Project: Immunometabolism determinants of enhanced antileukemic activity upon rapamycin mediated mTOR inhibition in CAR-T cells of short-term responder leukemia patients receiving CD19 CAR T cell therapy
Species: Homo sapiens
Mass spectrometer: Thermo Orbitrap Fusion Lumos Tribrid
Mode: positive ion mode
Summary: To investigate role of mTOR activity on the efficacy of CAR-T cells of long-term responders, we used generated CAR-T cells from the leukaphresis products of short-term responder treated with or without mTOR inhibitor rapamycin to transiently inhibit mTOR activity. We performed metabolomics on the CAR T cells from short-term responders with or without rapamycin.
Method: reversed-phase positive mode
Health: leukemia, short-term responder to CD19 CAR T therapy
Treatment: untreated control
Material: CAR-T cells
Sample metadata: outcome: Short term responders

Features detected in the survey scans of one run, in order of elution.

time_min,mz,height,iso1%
11.59,330.191,3.1e5,-
11.60,309.149,5.8e5,-
11.60,171.149,4.6e5,-
11.66,295.153,1.7e6,15
11.66,348.238,4.0e5,-
11.67,335.147,6.5e5,-
11.67,380.191,4.7e5,-
11.67,363.165,3.0e5,-
11.68,385.147,7.3e5,-
11.68,384.259,3.0e5,-
11.71,271.172,1.8e6,-
11.73,217.957,4.3e5,-
11.73,199.133,3.1e5,-
11.76,242.175,6.2e5,-
11.77,264.157,3.2e5,-
11.78,251.146,4.3e5,-
11.78,270.160,3.5e5,-
11.79,283.190,1.9e6,16
11.79,323.184,1.4e6,19
11.79,272.176,3.3e5,-
11.80,253.162,7.1e5,-
11.81,262.238,6.4e5,-
11.82,256.191,1.5e6,-
11.82,252.157,1.4e6,-
11.82,184.170,6.3e5,-
11.82,166.159,4.0e5,-
11.82,332.225,3.0e5,-
11.83,296.184,4.1e5,-
11.86,327.160,6.1e5,-
11.86,165.127,3.2e5,-
11.87,222.147,8.6e5,-
11.87,183.138,3.6e5,-
11.89,398.275,2.9e5,-
11.90,218.175,3.0e5,-
11.92,367.269,7.5e5,-
11.92,389.251,4.4e5,-
11.92,315.180,3.8e5,-
11.93,277.107,5.4e5,-
11.93,353.145,3.5e5,-
11.94,384.295,7.2e5,-
11.94,258.170,5.4e5,-
11.95,339.179,4.3e5,-
11.95,365.157,3.2e5,-
11.96,216.196,8.4e5,-
11.96,136.022,4.5e5,-
11.98,316.212,6.5e5,-
11.98,363.178,4.3e5,-
12.01,334.222,6.2e5,-
12.02,229.144,8.8e5,-
12.04,263.164,7.7e5,-
12.04,382.280,3.2e5,-
12.05,321.167,1.4e6,21
12.05,281.175,1.3e6,-
12.05,241.180,4.5e5,-
12.06,258.206,4.9e5,-
12.06,272.186,3.5e5,-
12.12,339.184,4.0e5,-
12.15,311.269,1.5e6,19
12.16,471.183,7.7e5,-
12.17,230.175,8.7e5,-
12.17,466.228,5.3e5,-
12.18,213.148,1.1e6,-
12.18,299.185,5.9e5,-
12.19,257.057,9.3e5,-
12.19,274.084,4.5e5,-
12.19,279.039,3.4e5,-
12.19,345.131,3.2e5,-
12.20,413.178,4.9e5,-
12.20,301.165,3.4e5,-
12.20,268.227,3.0e5,-
12.21,198.185,1.6e6,-
12.21,270.185,1.0e6,-
12.21,180.175,8.4e5,-
12.21,408.223,7.1e5,-
12.21,163.148,4.7e5,-
12.21,181.159,4.1e5,-
12.21,208.170,3.7e5,-
12.21,173.133,3.0e5,-
12.25,482.259,3.1e5,-
12.26,253.105,4.9e5,-
12.26,227.164,3.8e5,-
12.27,373.220,3.3e5,-
12.31,214.253,1.2e6,19
12.31,232.191,5.0e5,-
12.31,300.181,3.7e5,-
12.32,447.293,3.8e5,-
12.33,236.162,1.9e6,18
12.33,442.337,1.5e6,24
12.33,200.237,1.2e6,-
12.33,179.143,5.4e5,-
12.33,215.164,4.1e5,-
12.34,425.311,4.6e5,-
12.35,327.142,1.0e6,-
12.35,197.154,8.3e5,-
12.35,284.961,7.4e5,-
12.35,286.958,6.2e5,-
12.35,415.232,3.4e5,-
12.37,230.248,1.9e6,-
12.37,322.186,1.2e6,-
12.39,350.217,6.9e5,-
